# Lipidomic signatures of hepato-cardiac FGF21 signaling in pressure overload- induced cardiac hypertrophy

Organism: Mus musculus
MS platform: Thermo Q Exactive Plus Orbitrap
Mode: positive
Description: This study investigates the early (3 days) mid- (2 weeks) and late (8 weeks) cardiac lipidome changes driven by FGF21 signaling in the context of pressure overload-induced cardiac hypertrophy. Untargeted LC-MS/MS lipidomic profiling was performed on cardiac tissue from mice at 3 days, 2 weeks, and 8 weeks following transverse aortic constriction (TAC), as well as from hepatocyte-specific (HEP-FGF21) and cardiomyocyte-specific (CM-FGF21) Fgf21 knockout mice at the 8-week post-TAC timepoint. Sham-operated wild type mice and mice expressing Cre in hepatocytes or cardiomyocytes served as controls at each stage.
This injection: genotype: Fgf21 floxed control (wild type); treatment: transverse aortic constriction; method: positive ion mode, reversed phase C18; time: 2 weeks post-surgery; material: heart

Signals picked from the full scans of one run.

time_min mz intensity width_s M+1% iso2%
2.25 417.253 1.0e5 4 - -
2.25 244.191 8.8e4 7 - -
2.25 445.400 8.8e4 5 - -
2.28 468.345 1.0e5 6 - -
2.28 510.437 7.8e4 5 - -
2.29 517.367 9.1e4 4 40 -
2.31 430.389 2.6e5 5 22 -
2.32 225.209 2.0e5 50 - -
2.34 623.573 1.9e5 5 38 -
2.37 484.436 1.3e5 5 31 -
2.39 695.557 9.0e4 5 48 -
2.43 452.387 8.3e4 3 - -
2.48 328.321 8.8e5 4 20 -
2.48 930.427 1.7e5 4 57 -
2.48 885.368 1.4e5 4 53 -
2.48 430.389 1.3e5 6 - -
2.48 902.395 9.6e4 4 65 -
2.48 503.858 9.2e4 5 48 -
2.48 972.474 8.1e4 5 60 -
2.49 525.872 1.8e5 5 73 -
2.49 544.392 1.4e5 4 36 -
2.49 558.408 8.7e4 4 35 -
2.52 641.529 7.5e4 5 45 -
2.54 340.393 1.1e5 5 - -
2.57 695.557 8.1e4 5 - -
2.58 478.410 3.4e5 5 24 -
2.58 450.379 1.3e5 5 - -
2.58 492.426 1.3e5 5 34 -
2.58 390.303 8.2e4 4 - -
2.59 455.334 3.9e5 5 22 -
2.59 415.342 1.7e5 5 - -
2.59 310.310 7.8e4 5 - -
2.60 284.294 2.5e5 5 19 -
2.60 574.385 2.0e5 6 28 -
2.62 512.395 9.2e4 5 - -
2.63 513.843 3.3e5 3 - -
2.63 454.426 1.8e5 5 28 -
2.65 456.405 1.3e6 8 29 4
2.65 466.368 7.8e5 4 32 -
2.66 211.193 1.8e5 51 - -
2.66 578.418 1.7e5 7 31 -
2.66 525.872 8.7e4 5 - -
2.66 349.273 7.6e4 5 - -
2.69 482.420 6.6e5 9 30 -
2.71 458.472 3.9e5 6 32 -
2.71 628.195 3.6e5 5 50 33
2.71 656.226 1.4e5 5 47 31
2.72 239.225 8.8e4 50 - -
2.74 598.411 2.2e5 5 38 -
2.77 468.441 2.1e5 5 30 -
2.82 513.843 1.8e5 3 - -
2.85 195.123 1.7e5 17 - -
2.88 458.420 2.2e5 6 27 -
2.89 450.431 9.1e5 5 32 -
2.89 511.256 1.3e5 8 - -
2.91 453.254 2.7e5 8 25 -
2.91 513.843 1.9e5 6 - -
2.91 468.441 1.5e5 6 - -
2.91 770.668 9.8e4 6 - -
2.91 792.518 9.6e4 6 - -
2.94 769.648 7.8e5 6 45 -
2.94 746.596 7.5e5 5 - -
2.94 341.305 7.2e5 6 24 -
2.94 801.577 6.3e5 6 46 -
2.94 770.536 4.8e5 5 45 -
2.94 175.955 3.3e5 5 - -
2.94 427.291 3.2e5 7 30 -
2.94 763.566 2.7e5 5 - -
2.94 437.194 2.6e5 6 23 -
2.94 184.986 2.5e5 7 - -
2.94 174.957 2.4e5 5 - -
2.94 818.567 2.4e5 5 - -
2.94 229.227 1.7e5 8 - -
2.94 768.651 1.7e5 6 - -
2.94 785.599 1.6e5 5 56 -
2.94 741.583 1.4e5 5 - -
2.94 460.258 1.4e5 6 - -
2.94 791.548 1.3e5 5 - -
2.94 290.159 1.1e5 6 - -
2.94 201.976 1.1e5 5 - -
2.94 463.337 1.0e5 6 - -
2.94 186.981 8.3e4 7 - -
2.94 838.560 7.5e4 6 - -
2.94 330.337 7.5e4 161 - -
2.96 359.315 9.0e5 6 22 -
2.96 443.268 7.9e5 8 24 -
2.96 194.117 4.4e5 281 - -
2.96 376.342 3.2e5 6 - -
2.96 185.983 3.1e5 17 - -
2.96 290.268 1.2e5 272 - -
2.96 382.331 8.3e4 7 - -
2.96 274.164 7.5e4 270 - -
2.98 783.664 7.6e5 8 45 10
2.98 195.123 1.8e5 9 - -
2.98 782.667 1.6e5 6 - -
2.99 167.118 1.3e5 285 - -
3.04 478.389 1.9e6 4 32 -
3.04 450.358 1.4e6 4 31 -
3.04 492.405 1.3e6 4 34 -
3.04 413.266 6.9e5 4 31 -
3.04 464.373 4.0e5 4 28 -
3.04 195.123 1.5e5 6 - -
3.04 435.322 1.1e5 4 - -
3.04 167.034 7.5e4 4 - -
3.07 351.289 8.7e4 4 - -
3.09 394.368 3.1e5 4 25 -
3.09 539.442 1.2e5 4 - -
3.12 371.315 4.5e5 5 22 -
3.12 416.373 2.6e5 5 26 -
3.12 566.418 1.1e5 6 31 -
3.13 430.389 1.6e5 20 21 -
3.13 538.423 1.5e5 8 32 -
3.15 494.360 2.4e5 5 24 -
3.15 470.419 1.8e5 8 34 -
3.15 483.415 9.1e4 3 - -
3.17 213.190 8.0e4 102 - -
3.17 489.870 8.0e4 3 83 -
3.19 667.460 1.4e5 5 81 -
3.19 704.516 7.3e4 145 - -
3.23 679.364 1.8e6 4 36 -
3.23 694.399 1.1e6 4 38 -
3.23 665.348 9.9e5 4 - -
3.23 643.292 4.3e5 4 - -
3.23 736.410 3.7e5 4 - -
3.23 736.445 3.3e5 4 - -
3.26 195.123 1.6e5 14 - -
3.26 693.578 1.3e5 4 - -
3.26 496.376 9.8e4 6 - -
3.26 464.431 7.6e4 4 - -
3.27 486.503 4.8e5 6 33 -
3.27 822.565 3.4e5 5 52 -
3.28 820.549 2.9e5 5 44 -
3.30 458.420 1.1e6 4 28 -
3.32 756.620 2.1e5 4 - -
3.32 560.423 1.9e5 3 - -
3.33 490.425 2.3e5 6 32 -
3.33 411.344 2.1e5 3 - -
3.33 526.411 1.0e5 3 - -
3.33 667.461 7.5e4 4 81 -
3.34 662.410 1.4e5 4 47 -
3.34 239.225 1.1e5 102 - -
3.34 651.603 9.1e4 5 - -
3.34 676.426 8.4e4 3 - -
3.36 759.565 1.1e6 5 44 29
3.36 881.589 8.2e4 3 51 -
3.37 450.394 9.6e4 4 - -
3.40 512.468 7.9e4 5 - -
3.41 211.193 2.3e5 102 - -
3.41 800.646 1.1e5 4 - -
3.41 576.419 1.1e5 3 - -
3.43 712.594 3.5e5 3 36 -
3.43 225.209 2.5e5 102 - -
3.44 546.408 3.2e5 3 - -
3.44 560.424 1.7e5 3 - -
3.44 584.453 1.7e5 3 - -
3.44 504.360 1.1e5 3 - -
3.44 459.303 9.3e4 3 - -
3.47 368.425 1.1e6 6 26 -
3.47 458.421 5.2e5 4 28 -
3.48 838.560 2.4e5 16 54 14
3.48 820.549 1.1e5 10 58 -
3.48 227.206 9.0e4 101 - -
3.51 749.546 7.8e4 4 - -
3.53 385.273 9.9e5 5 30 -
3.53 884.544 7.9e5 4 49 14
3.53 889.499 3.1e5 5 55 -
3.53 912.575 1.6e5 4 60 -
3.53 867.518 1.4e5 4 58 -
3.53 911.481 9.9e4 5 62 -
3.53 926.591 9.0e4 4 - -
3.53 954.622 7.7e4 4 - -
3.54 580.434 1.2e6 6 31 5
3.54 702.214 4.7e5 4 52 38
3.54 774.565 1.8e5 6 50 -
3.54 602.416 9.9e4 5 - -
3.54 759.564 9.7e4 5 - -
3.54 730.245 9.2e4 4 - -
3.56 497.467 1.6e6 4 33 -
3.56 410.363 1.2e6 4 25 -
3.56 511.483 7.9e5 4 35 -
3.56 455.420 6.1e5 4 30 -
3.56 469.436 3.1e5 4 - -
3.56 606.449 3.1e5 6 35 -
3.56 756.619 1.6e5 5 46 -
3.56 154.122 1.2e5 5 - -
3.56 483.452 1.2e5 4 - -
3.57 668.567 5.1e5 4 37 -
3.57 312.326 1.0e5 4 - -
3.57 772.549 8.9e4 7 44 -
3.59 484.436 4.6e5 9 32 -
3.59 510.452 1.7e5 9 36 -
3.59 337.273 8.2e4 7 - -
3.59 335.257 7.3e4 4 - -
3.60 705.578 1.1e5 4 50 -
3.61 790.559 7.7e4 10 52 -
3.65 478.426 1.4e5 4 - -
3.65 195.123 1.4e5 11 - -
3.70 860.544 1.5e5 5 53 -
3.70 361.273 9.6e4 5 - -
3.71 712.594 1.6e5 5 44 -
3.71 850.597 9.1e4 5 53 -
3.73 410.318 3.7e5 4 28 -
3.73 468.371 1.0e5 5 - -
3.74 624.542 6.5e5 4 36 -
3.76 886.560 1.3e5 5 56 -
3.76 387.289 9.5e4 5 - -
3.76 848.581 7.3e4 7 54 -
3.79 473.265 1.9e5 52 32 -
3.81 784.528 1.9e5 7 48 -
3.81 378.248 9.9e4 205 - -
3.81 176.139 9.3e4 71 - -
3.82 836.545 9.9e5 5 52 -
3.82 337.273 8.6e5 6 24 -
3.82 385.274 7.2e5 6 26 -
3.82 841.500 4.7e5 6 46 12
3.82 864.576 2.7e5 5 52 -
3.82 819.518 2.1e5 5 47 -
3.82 863.482 1.7e5 6 52 -
3.82 878.591 1.5e5 5 58 -
3.82 195.123 1.4e5 14 - -
3.82 360.238 1.2e5 225 - -
3.82 920.638 1.1e5 4 57 -
3.82 801.507 1.0e5 5 52 -
3.82 906.623 8.1e4 5 60 -
3.86 511.484 1.1e5 4 - -
3.86 424.379 9.9e4 4 - -
3.87 521.432 1.8e5 4 35 -
3.87 808.550 1.1e5 4 58 -
3.88 665.511 1.3e5 6 42 -
3.88 593.489 8.7e4 4 - -
3.89 826.539 4.5e5 7 48 13
3.91 668.568 1.8e5 5 39 -
3.95 580.516 7.6e5 4 34 -
3.98 488.882 8.2e4 4 45 -
3.99 822.565 1.9e5 24 - -
4.00 810.544 2.0e5 8 54 63
4.00 752.523 8.0e4 9 56 -
4.03 962.741 1.1e6 5 60 18
4.03 321.585 4.1e5 5 65 -
4.03 361.273 1.1e5 5 - -
4.04 594.450 2.0e5 8 34 -
4.06 838.560 2.0e5 10 48 19
4.06 195.123 1.3e5 3 - -
4.07 750.565 8.9e4 5 45 -
4.08 856.513 2.7e5 8 51 16
4.08 498.452 1.1e5 12 37 -
4.08 387.289 8.6e4 7 - -
4.08 760.528 7.7e4 7 46 -
4.09 612.164 7.8e4 7 49 -
4.10 784.491 1.9e5 7 54 -
4.10 823.568 8.9e4 24 57 -
4.12 336.260 8.2e5 5 61 -
4.12 195.123 1.5e5 19 - -
4.13 801.553 1.5e5 4 47 -
4.13 829.584 1.0e5 4 - -
4.13 828.564 8.8e4 4 - -
4.14 624.541 1.9e5 5 35 -
4.14 502.316 1.1e5 91 - -
4.15 470.472 9.5e4 4 - -
4.17 337.273 1.1e6 6 21 -
4.17 788.544 5.1e5 6 41 10
4.17 793.500 3.0e5 6 47 -
4.17 882.528 2.3e5 10 58 -
4.17 771.518 1.7e5 6 44 -
4.17 816.576 1.3e5 6 48 -
4.17 815.481 1.2e5 6 46 -
4.17 830.590 9.8e4 6 46 -
4.18 766.481 2.8e5 5 48 -
4.19 536.489 6.8e5 4 30 -
4.21 844.549 7.2e4 8 55 -
4.23 776.581 1.1e5 7 53 -
4.25 802.539 1.4e6 7 52 13
4.25 824.521 9.4e4 7 51 -
4.25 768.497 8.9e4 7 46 -
4.25 774.564 7.7e4 15 - -
4.26 852.554 1.8e6 6 56 15
4.26 874.536 1.2e5 6 55 -
4.26 868.585 7.8e4 7 54 -
4.28 496.473 2.5e5 5 31 -
4.30 796.549 1.1e5 7 52 -
4.31 707.594 2.0e6 5 45 9
4.31 354.300 1.9e6 5 45 -
4.31 778.538 5.4e5 10 - -
4.33 832.512 2.2e5 12 49 -
4.35 1006.766 1.4e6 6 64 20
4.35 336.260 2.6e5 6 68 -
4.35 623.504 2.5e5 5 41 -
4.35 900.559 2.0e5 5 50 -
4.35 905.515 1.3e5 5 47 -
4.35 597.488 9.9e4 5 49 -
4.35 446.311 8.4e4 202 - -
4.37 608.465 8.4e4 8 34 -
4.38 752.523 1.6e5 9 43 -
4.41 340.320 4.6e5 5 22 -
4.41 787.595 2.4e5 4 49 26
4.41 691.538 9.5e4 6 - -
4.41 867.594 9.0e4 22 - -
4.42 858.528 8.6e4 11 - -
4.43 580.514 1.5e5 5 - -
4.45 823.605 1.2e6 5 49 14
4.45 412.305 6.5e5 5 48 -
4.45 693.541 3.9e5 5 38 -
4.45 424.487 3.3e5 123 - -
4.45 766.538 8.9e4 7 46 -
4.46 850.535 1.1e6 7 56 8
4.46 514.534 5.7e5 8 40 -
4.46 195.123 1.5e5 19 - -
4.46 935.513 1.2e5 7 65 -
4.46 918.523 7.5e4 6 - -
4.47 776.232 2.3e5 4 74 46
4.47 886.607 1.0e5 5 - -
4.47 866.509 7.6e4 6 - -
4.47 956.478 7.2e4 4 - -
4.48 760.492 1.2e5 9 42 -
4.50 810.507 6.5e5 6 49 14
4.50 599.504 4.6e5 6 41 -
4.50 618.465 3.1e5 5 40 -
4.50 876.559 3.1e5 5 50 14
4.50 881.515 1.8e5 6 38 -
4.50 632.480 1.7e5 5 - -
4.50 859.532 1.5e5 6 53 -
4.50 576.418 8.3e4 5 - -
4.50 832.489 8.1e4 6 - -
4.52 728.523 3.2e5 10 43 -
4.54 522.465 1.4e6 5 34 -
4.54 536.480 1.0e6 4 31 -
4.54 435.360 5.2e5 5 26 -
4.54 838.560 4.6e5 7 52 14
4.54 492.462 4.6e5 5 32 -
4.54 480.418 2.4e5 4 - -
4.54 494.433 1.7e5 4 - -
4.54 508.449 7.6e4 4 - -
4.55 339.289 3.5e5 7 21 -
4.55 385.273 2.2e5 6 25 -
4.55 866.591 1.8e5 22 - -
4.55 843.515 1.4e5 6 52 -
4.57 752.538 2.8e5 5 43 -
4.57 710.491 1.6e5 6 56 -
4.57 723.487 1.4e5 5 47 -
4.57 766.554 1.3e5 6 54 -
4.57 724.507 9.4e4 5 - -
4.57 647.423 7.6e4 4 - -
4.60 717.555 2.7e5 6 43 -
4.63 608.465 1.1e6 9 36 6
4.63 525.499 7.2e5 4 32 -
4.63 438.394 4.8e5 5 28 -
4.63 539.515 3.6e5 4 36 -
4.63 483.452 2.6e5 4 29 -
4.63 497.468 1.4e5 4 - -
4.63 630.447 8.4e4 9 - -
4.65 740.523 1.1e5 8 42 -
4.66 796.549 2.3e5 8 49 -
4.66 868.510 1.2e5 7 47 -
4.67 933.632 3.4e5 6 59 19
4.67 863.555 2.7e5 6 56 -
4.67 947.648 2.2e5 6 57 -
4.67 647.503 1.9e5 7 46 -
4.67 905.601 1.8e5 7 51 -
4.67 846.528 9.6e4 8 55 -
4.67 866.569 9.2e4 5 - -
4.69 512.467 4.2e5 11 30 -
4.69 891.585 2.2e5 6 55 -
4.71 900.553 1.2e6 12 58 17
4.71 808.488 9.9e5 7 49 11
4.71 830.470 2.1e5 8 55 -
4.71 873.612 8.6e4 6 62 -
4.71 484.487 8.5e4 4 - -
4.71 573.488 7.4e4 11 - -
4.72 894.599 9.9e5 7 58 19
4.72 816.553 6.2e5 8 55 13
4.72 427.378 4.5e5 5 22 -
4.72 472.435 4.3e5 6 33 -
4.72 936.622 3.2e5 6 57 17
4.72 486.451 2.1e5 6 32 -
4.72 916.524 1.4e5 7 53 -
4.72 444.404 1.3e5 6 - -
4.72 514.483 1.3e5 6 - -
4.72 985.528 8.9e4 8 64 -
4.74 376.313 1.4e6 5 50 -
4.74 429.372 7.2e5 5 27 -
4.74 788.559 3.4e5 9 44 -
4.74 916.582 9.5e4 7 76 -
4.74 746.512 8.5e4 7 - -
4.76 776.521 2.0e5 10 43 -
4.76 862.607 1.9e5 9 52 -
4.76 195.122 1.5e5 5 - -
4.76 794.569 9.7e4 11 57 -
4.77 854.569 1.4e6 7 54 15
4.77 826.535 7.8e5 8 51 -
4.77 850.574 3.5e5 9 51 16
4.77 808.585 1.0e5 9 67 -
4.77 876.552 9.0e4 6 50 -
4.77 344.243 8.1e4 234 - -
4.77 911.513 7.3e4 6 - -
4.79 675.544 1.8e6 7 40 8
4.79 697.525 1.8e5 7 41 -
4.79 425.491 1.0e5 123 - -
4.79 772.549 9.6e4 7 - -
4.79 536.488 8.3e4 4 - -
4.80 736.491 1.1e5 7 - -
